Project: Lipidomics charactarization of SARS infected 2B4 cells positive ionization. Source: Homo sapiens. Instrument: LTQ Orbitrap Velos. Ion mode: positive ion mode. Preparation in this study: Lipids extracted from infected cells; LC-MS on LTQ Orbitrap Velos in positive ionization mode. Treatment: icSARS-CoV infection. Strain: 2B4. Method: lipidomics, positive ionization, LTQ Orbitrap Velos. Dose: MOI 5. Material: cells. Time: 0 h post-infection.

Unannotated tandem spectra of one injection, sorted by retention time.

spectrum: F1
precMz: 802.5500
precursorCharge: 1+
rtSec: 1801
mz	norm. int.
184.033	193
203.101	74
204.080	26
219.117	999
220.111	480
560.142	22
561.213	39
603.575	778
617.538	196
621.482	21
728.803	24
729.468	111
766.647	22
783.568	43
784.622	436
785.499	455

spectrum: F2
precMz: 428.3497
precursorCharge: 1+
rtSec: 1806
mz	norm. int.
165.063	59
185.215	49
208.960	59
270.306	130
279.135	50
285.133	85
288.249	899
299.283	128
309.218	380
311.246	980
316.261	141
318.869	481
325.379	51
328.295	61
341.006	999
344.263	56
354.389	113
355.183	397
371.247	71
372.217	386
373.159	406
382.447	129
383.309	58
392.413	67
393.266	59
400.358	88
410.268	832
411.278	748

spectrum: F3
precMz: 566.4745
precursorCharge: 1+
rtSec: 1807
mz	norm. int.
270.263	40
271.239	25
272.245	21
295.148	53
298.284	301
316.311	46
356.210	44
440.324	22
509.405	23
510.390	51
548.490	999
549.457	115

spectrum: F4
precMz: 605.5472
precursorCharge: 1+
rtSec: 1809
mz	norm. int.
135.047	23
137.133	17
149.061	17
151.062	19
153.041	11
163.093	14
165.093	18
177.070	9
179.143	10
191.135	8
247.188	79
249.189	29
265.211	372
266.215	17
267.216	142
303.319	10
321.243	71
323.268	14
341.289	159
531.520	63
549.489	34
587.500	17
605.552	999

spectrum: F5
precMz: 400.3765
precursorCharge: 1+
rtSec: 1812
mz	norm. int.
129.055	466
298.294	999
311.272	58
344.243	36
345.142	37
382.308	46

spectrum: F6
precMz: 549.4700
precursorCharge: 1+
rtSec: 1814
mz	norm. int.
219.122	22
270.244	102
271.245	107
437.226	90
493.271	999
493.905	40
549.472	211

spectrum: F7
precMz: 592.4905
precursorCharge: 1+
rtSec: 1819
mz	norm. int.
265.211	13
298.266	406
299.274	40
321.159	77
322.192	9
536.409	12
574.527	167
575.335	71
576.145	9
592.490	999

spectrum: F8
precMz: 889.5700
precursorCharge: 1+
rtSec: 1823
mz	norm. int.
255.206	144
256.197	61
282.984	332
284.078	123
285.005	64
341.376	47
342.230	26
505.219	273
583.338	36
604.089	34
605.442	51
606.487	72
607.568	191
615.754	42
627.650	122
628.630	201
629.550	999
647.710	66
704.635	36
774.414	32
788.448	26
843.526	38
845.645	30
853.594	52
860.603	77
871.545	362
872.628	67
878.344	32

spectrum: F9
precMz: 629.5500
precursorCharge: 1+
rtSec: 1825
mz	norm. int.
163.162	26
175.155	21
189.110	22
201.098	22
203.127	25
267.188	48
269.184	22
270.181	25
271.202	89
289.196	52
327.232	29
341.270	999
342.264	381
343.258	197
345.237	220
395.287	21
555.524	31
573.415	35
611.379	52

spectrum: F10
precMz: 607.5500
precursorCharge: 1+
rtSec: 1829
mz	norm. int.
265.213	36
266.222	38
267.209	24
298.272	163
495.274	99
515.352	38
551.341	999
552.424	35
590.506	46

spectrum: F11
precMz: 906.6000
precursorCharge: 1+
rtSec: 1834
mz	norm. int.
283.185	260
300.879	125
438.369	136
521.273	163
555.650	142
572.510	98
607.568	137
622.282	160
623.427	98
624.756	123
645.578	164
646.574	804
648.526	169
681.611	99
710.698	160
715.816	126
805.673	124
821.693	206
846.550	165
847.648	100
860.709	97
870.677	252
871.733	173
872.870	132
877.027	98
878.716	152
888.536	999
889.533	293

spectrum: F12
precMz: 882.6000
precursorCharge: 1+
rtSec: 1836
mz	norm. int.
183.989	68
283.034	272
287.004	43
525.542	44
544.297	61
599.585	40
600.561	85
601.519	61
621.693	205
622.481	999
623.657	145
625.423	51
627.572	70
683.560	116
697.481	48
752.541	46
758.637	38
768.439	47
784.711	103
795.594	306
796.529	54
822.615	55
824.671	58
836.605	62
837.564	37
847.642	72
864.515	805
865.583	188
